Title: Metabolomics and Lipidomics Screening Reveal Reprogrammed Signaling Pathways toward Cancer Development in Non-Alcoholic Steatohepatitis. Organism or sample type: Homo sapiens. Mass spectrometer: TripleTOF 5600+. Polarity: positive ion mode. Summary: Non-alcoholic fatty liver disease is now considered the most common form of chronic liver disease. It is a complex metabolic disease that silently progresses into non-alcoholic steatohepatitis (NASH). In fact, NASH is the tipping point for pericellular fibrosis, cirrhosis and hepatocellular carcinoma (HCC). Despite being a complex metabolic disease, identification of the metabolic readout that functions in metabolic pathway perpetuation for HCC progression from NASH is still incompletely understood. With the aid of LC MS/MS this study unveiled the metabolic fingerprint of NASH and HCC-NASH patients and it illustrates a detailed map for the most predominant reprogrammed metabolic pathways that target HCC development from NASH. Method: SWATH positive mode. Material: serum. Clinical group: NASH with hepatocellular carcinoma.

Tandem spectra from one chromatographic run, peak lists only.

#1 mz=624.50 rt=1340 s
279.231[85]; 573.451[61]; 575.464[46]; 591.463[56]; 601.388[56]
601.511[63]; 603.408[91]; 604.408[51]; 605.417[88]; 606.423[55]
607.445[71]; 609.463[61]; 610.186[56]; 613.458[100]; 614.459[47]
615.441[64]; 617.445[54]; 621.418[54]

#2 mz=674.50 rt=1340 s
184.073[34]; 495.263[17]; 551.322[16]; 607.388[27]; 650.449[30]
651.459[100]; 652.461[44]; 653.458[27]; 656.499[16]; 659.433[28]
661.424[33]; 662.424[20]; 663.450[96]; 664.456[55]; 665.449[33]
666.446[21]; 671.416[18]; 672.529[30]

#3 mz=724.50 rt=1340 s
184.072[100]; 701.557[59]; 702.428[11]; 702.555[34]; 703.564[49]
704.567[20]; 705.470[16]; 706.480[10]; 707.477[14]; 708.482[11]
715.451[14]; 716.536[19]; 717.547[24]; 718.549[11]; 719.523[19]
720.534[13]; 721.513[10]; 722.502[11]

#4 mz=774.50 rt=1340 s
184.072[36]; 185.075[5]; 737.449[9]; 738.452[3]; 754.539[4]
756.547[5]; 757.548[6]; 758.566[100]; 759.571[60]; 760.573[21]
761.572[9]; 762.559[4]; 765.518[3]; 766.547[4]; 767.550[5]
768.543[5]; 770.518[4]; 771.525[3]

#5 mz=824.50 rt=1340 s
184.073[43]; 575.503[19]; 761.445[17]; 804.543[37]; 805.548[32]
806.566[88]; 807.572[58]; 808.587[64]; 809.593[44]; 810.587[16]
813.552[24]; 814.559[19]; 815.545[16]; 816.572[18]; 818.552[18]
820.528[100]; 821.527[55]; 822.534[35]

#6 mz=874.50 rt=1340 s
298.992[26]; 575.500[100]; 576.505[31]; 599.500[60]; 601.518[99]
602.520[47]; 603.529[47]; 835.535[21]; 851.548[47]; 852.559[26]
855.555[30]; 856.583[22]; 857.520[42]; 858.527[33]; 861.542[42]
863.561[21]; 869.580[21]; 874.492[77]

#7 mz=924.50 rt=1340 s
309.275[23]; 625.516[17]; 900.504[44]; 901.504[100]; 902.516[53]
903.552[32]; 907.530[25]; 909.535[21]; 911.435[48]; 911.513[18]
912.445[31]; 912.602[22]; 913.450[24]; 913.634[18]; 914.629[28]
915.617[19]; 916.609[19]; 922.485[17]

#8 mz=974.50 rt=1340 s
309.275[35]; 469.384[27]; 951.121[28]; 951.599[100]; 952.554[33]
955.622[31]; 956.604[48]; 957.600[40]; 957.665[61]; 958.152[39]
958.667[53]; 959.173[29]; 959.621[61]; 960.663[41]; 962.653[33]
965.589[31]; 966.660[36]; 968.616[26]

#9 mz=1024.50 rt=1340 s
309.281[49]; 469.391[37]; 539.436[36]; 561.422[99]; 562.421[37]
577.390[66]; 599.358[40]; 1001.689[58]; 1002.709[75]; 1005.078[44]
1005.619[55]; 1006.642[57]; 1007.693[39]; 1008.619[38]; 1009.728[41]
1012.187[50]; 1014.639[58]; 1018.697[100]

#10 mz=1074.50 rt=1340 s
539.440[45]; 561.407[48]; 575.382[50]; 577.386[64]; 595.319[56]
1051.598[53]; 1057.629[44]; 1058.675[68]; 1059.684[46]; 1062.616[68]
1063.635[58]; 1063.694[46]; 1065.639[85]; 1066.641[66]; 1067.709[100]
1068.623[51]; 1069.743[48]; 1070.600[44]

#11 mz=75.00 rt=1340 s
50.017[4]; 51.021[3]; 53.001[10]; 53.039[6]; 55.053[6]
56.051[3]; 58.027[3]; 59.048[100]; 60.044[49]; 60.080[4]
61.030[17]; 65.038[6]; 67.052[6]; 69.044[26]; 70.064[12]
72.043[5]; 72.081[5]; 73.061[6]

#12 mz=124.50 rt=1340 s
58.064[30]; 59.050[100]; 65.039[65]; 72.082[46]; 73.065[53]
77.038[44]; 79.054[29]; 91.055[38]; 92.052[26]; 106.066[33]
107.074[43]; 108.083[38]; 109.011[41]; 109.084[30]; 118.087[85]
120.079[27]; 121.029[33]; 122.098[49]
